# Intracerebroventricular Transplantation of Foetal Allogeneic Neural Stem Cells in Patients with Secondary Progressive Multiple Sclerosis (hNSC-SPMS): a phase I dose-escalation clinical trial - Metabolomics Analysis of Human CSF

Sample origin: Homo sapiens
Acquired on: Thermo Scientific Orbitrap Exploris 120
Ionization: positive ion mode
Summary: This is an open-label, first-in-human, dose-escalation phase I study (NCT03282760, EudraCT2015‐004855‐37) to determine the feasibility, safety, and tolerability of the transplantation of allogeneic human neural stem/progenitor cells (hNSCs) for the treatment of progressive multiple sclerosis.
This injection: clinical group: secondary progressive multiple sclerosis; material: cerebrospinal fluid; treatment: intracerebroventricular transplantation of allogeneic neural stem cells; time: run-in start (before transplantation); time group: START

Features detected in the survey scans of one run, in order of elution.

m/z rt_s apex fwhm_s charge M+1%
171.099 115 3.0e5 1 - -
238.120 115 2.1e5 1 - -
163.039 115 1.6e5 1 - -
115.076 115 1.1e5 1 - -
309.131 115 6.5e4 6 - -
339.142 115 4.6e4 3 - -
628.195 116 4.8e5 3 - -
171.014 116 3.2e5 1 - -
194.030 116 2.9e5 1 - -
114.017 116 2.3e5 9 - -
197.000 116 1.3e5 1 - -
327.217 116 1.2e5 1 - -
293.136 116 7.3e4 7 - -
153.055 116 4.9e5 1 - -
250.141 116 4.2e5 1 - -
267.157 116 3.4e5 2 - -
519.139 116 3.2e5 20 1 43
110.521 116 2.5e5 14 - -
228.159 116 2.5e5 1 - -
367.209 116 2.5e5 2 - -
110.519 116 1.5e5 14 - -
127.112 116 1.3e5 3 - -
145.122 116 1.2e5 3 - -
227.164 116 1.0e5 2 - -
353.157 116 7.8e4 2 - -
201.112 116 7.3e4 7 - -
226.180 116 6.8e4 1 - -
417.032 116 5.9e4 1 - -
241.143 116 5.5e4 4 - -
218.042 116 3.6e5 1 - -
345.227 116 3.3e5 1 - -
158.063 116 1.8e5 1 - -
287.017 116 1.2e5 2 - -
225.043 116 9.6e4 2 - -
174.953 116 8.9e4 11 - -
132.531 116 8.2e4 6 - -
223.094 116 7.8e4 3 - -
359.028 116 6.1e4 2 - -
140.107 116 5.7e5 1 - -
159.969 116 5.1e5 1 - -
90.977 116 4.7e5 1 - -
109.522 116 3.4e5 14 - -
302.020 116 2.9e5 1 - -
199.169 116 2.4e5 1 - -
180.990 116 2.1e5 1 - -
383.218 116 1.9e5 1 - -
283.030 116 1.9e5 1 - -
195.993 116 1.6e5 14 - -
341.033 116 1.3e5 1 - -
181.988 116 1.2e5 1 - -
186.981 116 1.1e5 7 - -
232.985 116 1.1e5 1 - -
295.191 116 9.6e4 1 - -
139.963 116 7.5e4 3 - -
138.995 116 7.5e4 1 - -
201.991 116 7.2e4 4 - -
345.189 116 6.3e4 2 - -
798.163 116 6.2e4 3 - -
200.000 116 4.9e4 2 - -
168.055 117 5.9e5 1 - -
177.040 117 5.7e5 1 - -
150.044 117 4.7e5 1 - -
166.112 117 4.3e5 1 - -
202.180 117 3.9e5 1 - -
169.035 117 3.7e5 1 - -
191.071 117 2.9e5 1 - -
172.956 117 2.6e5 10 - -
205.131 117 2.5e5 1 - -
279.120 117 2.2e5 2 - -
192.051 117 2.1e5 1 - -
151.024 117 1.9e5 1 - -
207.087 117 1.7e5 1 - -
635.147 117 1.6e5 16 - -
169.122 117 1.3e5 7 - -
187.133 117 1.3e5 2 - -
561.128 117 1.0e5 17 - -
174.040 117 1.0e5 1 - -
207.018 117 8.6e4 13 - -
151.112 117 6.6e4 5 - -
140.962 117 5.7e4 1 - -
105.520 117 5.7e4 6 - -
649.125 117 4.6e4 3 - -
309.227 117 8.0e5 1 1 13
109.023 117 6.9e5 13 - -
266.173 117 4.9e5 1 - -
223.988 117 3.4e5 21 - -
244.191 117 2.7e5 2 - -
113.017 117 1.7e5 11 - -
326.254 117 9.5e4 1 - -
274.165 117 8.7e4 1 - -
128.107 117 8.3e4 5 - -
207.099 117 4.2e5 2 - -
371.241 117 2.4e5 1 - -
349.259 117 1.8e5 2 - -
313.237 117 1.2e5 2 - -
145.979 117 9.5e4 9 - -
202.144 117 8.7e4 2 - -
420.290 117 7.8e4 13 - -
109.524 117 7.5e4 9 - -
281.136 117 7.1e4 6 - -
152.107 117 4.9e4 2 - -
131.534 117 2.4e5 12 - -
109.101 117 1.7e5 1 - -
262.141 117 1.3e5 1 - -
271.115 117 1.1e5 1 - -
89.060 117 7.5e4 1 - -
197.117 117 7.2e4 8 - -
252.157 118 7.4e5 1 - -
198.149 118 4.4e5 1 - -
107.070 118 2.6e5 1 - -
235.154 118 2.3e5 1 - -
345.227 118 1.7e5 1 - -
217.106 118 9.6e4 2 - -
269.139 118 8.8e4 5 - -
101.096 118 6.3e4 2 - -
150.056 118 6.0e4 1 - -
119.029 118 5.4e4 5 - -
243.195 118 4.6e4 5 - -
177.127 118 5.9e5 1 - -
367.209 118 4.1e5 2 - -
123.964 118 3.0e5 17 - -
301.162 118 2.3e5 1 - -
105.954 118 1.3e5 17 - -
265.141 118 1.2e5 5 - -
206.190 118 8.0e4 1 - -
379.173 118 5.3e4 1 - -
199.988 118 5.3e4 3 - -
257.222 118 6.2e5 1 - -
251.162 118 3.3e5 1 - -
329.194 118 3.0e5 1 - -
327.217 118 2.8e5 1 - -
283.151 118 1.5e5 1 - -
337.162 118 6.2e4 9 - -
174.029 118 5.1e4 2 - -
116.524 118 4.8e4 5 - -
115.073 119 6.0e5 2 - -
242.175 119 5.9e5 1 - -
73.047 119 2.3e5 1 - -
287.146 119 1.7e5 1 - -
91.057 119 1.7e5 1 - -
223.130 119 1.2e5 2 - -
111.081 119 7.2e4 3 - -
595.156 119 5.7e4 15 - -
158.154 119 5.2e4 5 - -
291.120 119 5.1e4 5 - -
179.064 119 3.2e5 1 - -
249.110 119 1.9e5 2 - -
307.152 119 7.7e4 7 - -
219.099 119 7.6e4 2 - -
303.058 119 6.7e4 5 - -
225.060 119 4.7e4 5 - -
183.078 119 7.7e5 1 - -
211.097 119 6.1e5 1 - -
99.014 119 3.9e5 3 - -
90.008 119 2.6e5 2 - -
139.075 119 2.4e5 1 - -
217.081 119 1.2e5 1 - -
202.016 119 1.2e5 1 - -
153.127 119 7.6e4 5 - -
268.063 119 7.1e4 1 - -
245.211 119 6.7e4 4 - -
301.285 119 3.8e5 1 - -
230.248 119 2.7e5 1 - -
103.956 119 2.4e5 14 - -
119.014 119 1.8e5 15 - -
203.081 119 1.5e5 1 - -
269.100 119 1.3e5 1 - -
129.128 119 1.1e5 1 - -
702.214 119 1.1e5 8 1 63
213.185 119 6.2e4 2 - -
129.091 119 5.5e4 1 - -
213.112 119 5.0e4 1 - -
255.120 120 4.8e5 1 - -
154.123 120 4.1e5 1 - -
198.185 120 2.3e5 2 - -
376.202 120 2.3e5 1 - -
142.123 120 1.9e5 2 - -
555.176 120 1.3e5 9 - -
163.148 120 6.0e4 2 - -
310.199 120 5.0e4 1 - -
260.102 120 7.3e5 1 - -
280.188 120 4.9e5 1 - -
161.096 120 3.5e5 1 - -
258.206 120 2.6e5 1 - -
130.533 120 2.6e5 14 - -
295.151 120 1.8e5 2 - -
156.138 120 1.5e5 1 - -
99.081 120 1.4e5 2 - -
201.149 120 1.4e5 1 - -
240.157 120 7.1e4 3 - -
323.146 120 6.4e4 9 - -
217.034 120 4.9e4 5 - -
351.178 120 4.9e4 8 - -
426.218 120 3.9e5 22 - -
183.138 120 3.1e5 1 - -
389.251 120 2.7e5 1 - -
165.127 120 1.4e5 2 - -
229.216 120 9.8e4 2 - -
179.107 120 8.9e4 2 - -
209.117 120 6.2e4 10 - -
147.977 120 5.1e4 5 - -
288.253 120 3.7e5 1 - -
151.123 120 3.5e5 1 - -
369.264 120 1.7e5 1 - -
250.619 120 1.2e5 1 - -
152.016 120 9.0e4 1 - -
544.346 120 7.9e4 2 - -
227.164 120 6.6e4 1 - -
361.080 121 6.4e5 1 - -
288.290 121 2.9e5 2 - -
422.311 121 2.5e5 2 - -
251.125 121 1.5e5 2 - -
230.106 121 1.2e5 1 - -
305.136 121 6.9e4 5 - -
364.210 121 6.3e4 8 - -
352.246 121 5.5e4 3 - -
379.173 121 5.1e4 3 - -
163.991 121 5.0e4 3 - -
340.285 121 4.5e4 5 - -
212.165 121 4.9e5 1 - -
554.176 121 3.2e5 11 - -
629.196 121 2.3e5 11 - -
630.192 121 1.7e5 9 - -
277.141 121 1.2e5 4 - -
199.133 121 9.4e4 1 - -
556.173 121 8.7e4 15 - -
108.023 121 5.8e4 4 - -
363.178 121 5.3e4 7 - -
275.125 121 5.2e4 2 - -
221.115 121 4.2e5 2 - -
297.167 121 2.4e5 2 - -
90.008 121 1.6e5 4 - -
181.122 121 1.4e5 5 - -
434.306 121 1.1e5 13 - -
287.183 121 1.0e5 1 - -
346.199 121 9.7e4 2 - -
278.173 121 9.2e4 2 - -
383.204 121 8.3e4 11 - -
365.193 121 8.1e4 15 - -
491.050 121 8.0e4 2 - -
112.520 121 7.2e4 2 - -
261.110 121 6.9e4 4 - -
480.157 121 6.0e4 12 - -
595.223 121 5.7e4 8 - -
255.159 121 5.3e4 4 - -
311.221 121 5.3e4 18 - -
319.152 121 5.1e4 5 - -
251.201 121 5.1e4 7 - -
293.196 121 5.0e5 1 - -
145.076 121 4.0e5 1 - -
99.014 121 2.8e5 1 - -
286.274 121 1.5e5 1 - -
155.070 121 8.5e4 2 - -
137.107 121 7.5e4 2 - -
325.162 121 5.3e4 1 - -
263.125 122 2.5e5 2 - -
420.764 122 2.4e5 9 2 52
246.146 122 1.3e5 1 - -
433.298 122 1.1e5 5 - -
241.144 122 9.2e4 4 - -
311.146 122 7.6e4 4 - -
383.241 122 6.5e4 1 - -
486.113 122 6.2e4 15 - -
199.130 122 4.3e5 1 - -
230.248 122 3.5e5 1 - -
99.014 122 2.6e5 3 - -
181.086 122 2.1e5 1 - -
306.204 122 1.7e5 1 - -
371.317 122 1.1e5 7 - -
271.151 122 9.3e4 2 - -
258.170 122 8.1e4 1 - -
163.075 122 5.3e4 1 - -
279.039 123 6.0e5 1 - -
227.201 123 2.2e5 2 - -
191.128 123 1.9e5 1 - -
101.060 123 1.4e5 2 - -
267.193 123 1.2e5 2 - -
397.835 123 1.1e5 7 - -
330.264 123 9.9e4 1 - -
237.146 123 9.9e4 6 - -
321.167 123 8.4e4 4 - -
434.807 123 5.9e4 4 - -
538.145 123 6.2e5 7 1 41
252.193 123 6.0e5 1 - -
415.052 123 4.6e5 2 1 24
215.164 123 1.2e5 2 - -
166.086 123 1.1e5 1 - -
324.215 123 1.1e5 2 - -
508.857 123 5.5e4 5 - -
776.233 123 7.3e5 10 1 70
343.296 123 4.0e5 1 - -
521.118 123 3.5e5 7 1 38
543.100 123 3.0e5 8 1 42
258.206 123 2.6e5 1 - -
357.049 123 2.5e5 2 1 21
233.115 123 2.0e5 1 - -
130.522 123 1.4e5 13 - -
338.267 123 1.1e5 1 - -
631.192 123 7.1e4 12 - -
335.183 123 6.0e4 7 - -
193.122 123 5.5e4 10 - -
209.154 123 5.2e5 1 - -
313.162 123 4.4e5 1 - -
286.958 123 3.9e5 1 - -
113.071 123 3.8e5 1 - -
284.961 123 3.6e5 1 - -
311.183 123 2.2e5 3 - -
336.251 123 1.9e5 2 - -
197.154 123 1.6e5 2 - -
179.143 123 1.4e5 2 - -
296.258 123 1.3e5 2 - -
447.293 123 1.3e5 1 - -
240.196 123 1.2e5 1 - -
398.842 123 1.2e5 6 - -
151.112 123 1.2e5 4 - -
161.132 123 1.1e5 1 - -
280.188 123 8.4e4 1 - -
271.190 123 7.0e4 3 - -
787.668 123 6.9e4 11 - -
351.214 123 6.4e4 10 - -
191.104 123 6.0e4 1 - -
442.338 123 5.3e4 1 - -
141.127 123 5.0e4 4 - -
239.164 123 4.9e4 4 - -
186.131 124 3.4e5 10 - -
407.848 124 1.3e5 4 - -
251.161 124 1.2e5 2 - -
156.138 124 7.9e4 1 - -
248.162 124 5.9e5 1 - -
375.212 124 4.2e5 2 1 20
226.180 124 3.1e5 1 - -
158.964 124 2.2e5 6 - -
779.231 124 1.8e5 9 1 48
255.157 124 1.5e5 1 - -
125.096 124 1.3e5 1 - -
523.115 124 8.8e4 6 - -
269.138 124 6.2e4 7 - -
313.237 124 8.3e5 2 1 20
302.305 124 5.2e5 1 1 15
213.600 124 3.6e5 2 2 17
228.269 124 2.6e5 2 1 17
213.148 124 2.1e5 1 - -
443.199 124 1.6e5 1 - -
318.300 124 1.6e5 1 - -
185.117 124 8.2e4 2 - -
391.333 124 7.7e4 5 - -
349.199 124 6.6e4 9 - -
235.130 124 6.7e5 1 1 13
387.274 124 4.5e5 1 1 18
813.685 124 4.0e5 13 - -
785.654 124 3.1e5 11 - -
157.050 124 3.1e5 1 - -
195.138 124 2.4e5 1 - -
760.586 124 2.2e5 13 1 48
703.575 124 1.5e5 12 1 47
407.042 124 1.5e5 1 - -
230.175 124 1.5e5 1 - -
451.230 124 1.2e5 2 - -
397.324 124 1.0e5 10 - -
799.669 124 8.9e4 12 - -
742.196 124 8.9e4 10 - -
385.167 124 8.8e4 1 - -
281.051 124 7.6e4 2 - -
790.624 124 7.3e4 13 - -
433.772 124 5.6e4 13 - -
300.061 124 5.4e4 2 - -
339.054 125 7.7e5 1 - -
206.513 125 5.6e5 1 - -
291.088 125 4.2e5 1 - -
258.279 125 3.5e5 1 - -
361.036 125 3.3e5 1 - -
189.040 125 2.7e5 1 - -
201.077 125 1.9e5 1 - -
80.049 125 1.4e5 4 - -
340.053 125 1.4e5 1 - -
285.131 125 1.3e5 1 - -
370.992 125 1.3e5 1 - -
256.300 125 1.3e5 1 - -
329.316 125 1.2e5 1 - -
322.078 125 1.2e5 2 - -
202.070 125 1.1e5 1 - -
341.051 125 1.0e5 1 - -
741.196 125 1.0e5 16 - -
371.819 125 7.1e4 6 - -
163.991 125 5.7e4 4 - -
347.183 125 4.9e4 2 - -
270.206 125 4.9e4 3 - -
241.216 125 4.5e4 4 - -
225.044 125 8.2e5 2 - -
633.151 125 4.6e5 18 - -
391.284 125 4.6e5 7 1 27
413.266 125 4.0e5 6 1 25
373.220 125 3.5e5 1 - -
199.169 125 1.1e5 2 - -
785.184 125 9.0e4 11 - -
815.692 125 6.1e4 12 - -
366.225 125 5.8e4 5 - -
321.204 125 5.0e4 3 - -
225.196 125 2.4e5 1 - -
406.338 125 2.1e5 6 2 52
